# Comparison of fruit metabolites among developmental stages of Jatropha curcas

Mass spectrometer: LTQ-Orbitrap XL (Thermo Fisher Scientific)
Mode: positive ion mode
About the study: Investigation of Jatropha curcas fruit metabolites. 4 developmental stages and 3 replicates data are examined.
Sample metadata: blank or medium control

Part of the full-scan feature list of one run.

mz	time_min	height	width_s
554.601	8.35	3.1e4	13
753.066	8.35	2.6e4	81
556.607	8.35	2.5e4	82
199.169	8.35	2.0e4	129
151.018	8.38	2.6e4	60
240.048	8.38	2.2e4	94
577.100	8.38	2.1e4	28
108.988	8.38	2.0e4	71
170.066	8.38	1.8e4	36
327.123	8.38	1.7e4	26
141.091	8.41	3.5e4	15
184.112	8.41	2.0e4	64
213.185	8.41	2.0e4	114
576.996	8.41	1.8e4	15
151.035	8.44	3.7e4	84
199.235	8.44	2.5e4	13
577.031	8.44	2.4e4	11
117.091	8.44	1.5e4	39
564.602	8.47	4.4e4	13
577.042	8.47	1.9e4	15
576.986	8.47	1.7e4	15
114.091	8.50	2.0e4	11
284.295	8.50	1.9e4	45
412.202	8.53	6.3e4	32
149.039	8.53	5.9e4	196
116.976	8.53	4.3e4	97
235.169	8.53	4.2e4	32
577.121	8.53	2.8e4	43
577.140	8.53	1.9e4	15
251.034	8.53	1.8e4	112
121.118	8.53	1.6e4	82
549.600	8.53	1.5e4	17
197.096	8.53	1.4e4	17
235.175	8.57	5.4e4	28
235.189	8.57	1.7e4	21
640.287	8.57	1.5e4	15
577.074	8.57	1.5e4	23
580.595	8.60	2.1e4	15
197.154	8.60	1.8e4	43
148.061	8.60	1.5e4	30
224.061	8.60	1.5e4	26
413.266	8.60	1.4e4	51
225.037	8.63	4.6e4	343
285.279	8.63	2.8e4	54
171.992	8.63	2.6e4	39
159.113	8.63	2.1e4	15
178.037	8.66	4.5e4	47
547.935	8.66	2.6e4	11
577.299	8.66	2.4e4	17
205.026	8.66	2.2e4	77
577.231	8.66	1.9e4	19
270.085	8.66	1.8e4	96
207.008	8.66	1.8e4	17
174.034	8.66	1.4e4	17
141.091	8.69	4.0e4	21
579.268	8.69	1.6e4	8
376.027	8.72	2.2e4	60
235.175	8.75	6.8e4	82
580.928	8.75	2.4e4	21
256.235	8.75	2.3e4	86
1133.742	8.75	2.0e4	13
1081.220	8.75	2.0e4	24
577.264	8.75	1.8e4	22
1080.219	8.75	1.7e4	17
803.404	8.75	1.7e4	26
314.305	8.78	2.5e4	125
257.116	8.78	1.8e4	13
472.436	8.78	1.7e4	21
541.948	8.82	2.8e4	93
221.060	8.82	2.4e4	24
419.442	8.85	2.7e4	9
143.070	8.85	2.1e4	36
158.005	8.88	2.4e4	32
157.086	8.88	1.9e4	30
103.113	8.88	1.6e4	17
228.995	8.88	1.5e4	43
139.963	8.91	1.8e4	17
235.169	8.94	3.6e4	26
152.997	8.94	2.5e4	154
196.091	8.94	2.2e4	37
577.005	8.94	2.1e4	28
221.024	8.94	2.1e4	43
111.020	8.94	2.0e4	26
657.265	8.94	1.9e4	21
211.169	8.94	1.5e4	21
225.185	8.94	1.5e4	17
184.986	8.97	2.4e4	114
577.077	8.97	1.8e4	13
577.060	8.97	1.8e4	22
232.191	8.97	1.6e4	9
415.950	9.00	3.0e4	39
187.133	9.00	2.6e4	107
286.015	9.00	1.7e4	43
251.175	9.00	1.5e4	21
376.046	9.00	1.5e4	15
186.044	9.00	1.4e4	15
437.345	9.03	6.3e4	51
199.231	9.03	2.4e4	77
199.233	9.03	2.2e4	53
130.521	9.03	1.7e4	17
